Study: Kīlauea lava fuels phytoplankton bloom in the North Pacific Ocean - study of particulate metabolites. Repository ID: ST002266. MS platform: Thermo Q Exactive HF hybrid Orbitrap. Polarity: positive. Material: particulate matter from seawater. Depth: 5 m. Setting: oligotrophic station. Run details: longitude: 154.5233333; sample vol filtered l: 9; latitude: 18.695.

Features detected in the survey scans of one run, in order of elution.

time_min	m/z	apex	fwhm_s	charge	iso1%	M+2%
0.69	321.846	3.7e5	1	-	-	-
0.69	712.518	8.5e5	2	-	-	-
0.69	318.792	8.4e5	4	-	-	-
0.69	790.474	7.8e5	2	-	-	-
0.69	678.551	7.3e5	2	-	-	-
0.69	620.593	7.1e5	2	-	-	-
0.69	514.659	6.9e5	2	-	-	-
0.69	660.594	6.9e5	2	-	-	-
0.69	202.874	6.7e5	4	-	-	-
0.69	562.634	6.7e5	2	-	-	-
0.69	714.515	6.3e5	1	-	-	-
0.69	504.675	6.3e5	2	-	-	-
0.69	306.808	6.1e5	3	-	-	-
0.69	730.518	6.0e5	1	-	-	-
0.69	598.598	5.7e5	1	-	-	-
0.69	552.621	5.7e5	2	-	-	-
0.69	532.651	5.7e5	2	-	-	-
0.69	492.665	5.6e5	4	-	-	-
0.69	540.640	5.3e5	3	-	-	-
0.69	494.663	5.3e5	3	-	-	-
0.69	612.604	5.1e5	2	-	-	-
0.69	482.681	5.0e5	3	-	-	-
0.69	300.770	5.0e5	2	-	-	-
0.69	202.856	5.0e5	2	-	-	-
0.69	550.625	4.8e5	2	-	-	-
0.69	378.747	4.6e5	3	-	-	-
0.69	436.705	4.6e5	3	-	-	-
0.69	227.923	4.5e5	3	-	-	-
0.69	98.920	4.2e5	2	-	-	-
0.69	320.789	3.8e5	5	-	-	-
0.69	398.733	3.8e5	2	-	-	-
0.69	406.765	3.8e5	6	-	-	-
0.69	107.967	3.6e5	2	-	-	-
0.69	456.710	3.3e5	2	-	-	-
0.69	171.043	3.2e5	8	-	-	-
0.70	458.697	8.8e5	2	-	-	-
0.70	183.945	8.4e5	6	-	-	-
0.70	200.877	8.4e5	4	-	-	-
0.70	602.636	8.2e5	3	-	-	-
0.70	396.744	8.2e5	2	-	-	-
